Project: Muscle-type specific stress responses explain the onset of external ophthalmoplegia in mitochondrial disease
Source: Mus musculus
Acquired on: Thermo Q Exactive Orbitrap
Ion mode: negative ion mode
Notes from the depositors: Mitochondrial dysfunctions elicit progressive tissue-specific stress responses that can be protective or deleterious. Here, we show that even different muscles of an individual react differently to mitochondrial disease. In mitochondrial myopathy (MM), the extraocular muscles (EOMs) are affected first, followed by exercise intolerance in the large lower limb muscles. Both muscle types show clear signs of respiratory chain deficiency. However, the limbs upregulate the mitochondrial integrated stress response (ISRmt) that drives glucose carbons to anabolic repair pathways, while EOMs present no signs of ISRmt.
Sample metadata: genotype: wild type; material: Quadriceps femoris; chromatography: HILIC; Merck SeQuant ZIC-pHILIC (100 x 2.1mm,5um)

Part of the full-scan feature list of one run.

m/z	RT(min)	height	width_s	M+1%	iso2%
125.005	10.02	3.1e6	17	-	-
549.116	10.02	8.9e5	12	-	-
543.062	10.02	7.9e5	12	-	-
204.034	10.02	5.5e5	6	-	-
125.007	10.04	6.6e6	19	-	-
761.195	10.04	2.3e6	7	21	17
346.056	10.04	6.1e5	16	-	-
674.135	10.04	5.0e5	9	-	-
128.007	10.04	4.7e5	13	-	-
81.953	10.04	3.8e5	17	-	-
56.797	10.04	3.4e5	8	-	-
61.006	10.06	6.8e6	5	-	-
636.178	10.06	5.8e6	8	19	15
124.045	10.06	2.6e6	9	-	-
123.972	10.06	2.5e6	6	-	-
642.233	10.06	2.1e6	10	-	-
767.250	10.06	2.0e6	9	-	-
295.030	10.06	5.4e5	13	-	-
123.991	10.06	3.5e5	17	-	-
112.052	10.08	4.9e6	6	-	-
380.092	10.08	2.8e6	12	-	-
125.014	10.08	6.2e5	20	-	-
119.035	10.08	5.6e5	34	-	-
686.245	10.08	5.6e5	6	-	-
56.798	10.08	3.3e5	6	-	-
255.077	10.10	7.2e6	10	-	-
89.044	10.10	4.1e6	12	-	-
773.305	10.10	1.7e6	8	33	-
131.059	10.10	1.3e6	13	-	-
61.005	10.12	7.7e6	5	-	-
517.216	10.12	2.4e6	9	-	-
648.287	10.12	2.2e6	9	26	-
523.270	10.12	1.3e6	8	-	-
654.343	10.12	1.0e6	7	-	-
130.057	10.12	9.4e5	5	-	-
513.157	10.12	7.9e5	10	-	-
130.101	10.12	6.4e5	10	-	-
555.173	10.12	5.7e5	10	-	-
392.202	10.14	5.4e6	9	13	-
60.980	10.14	3.6e6	7	-	-
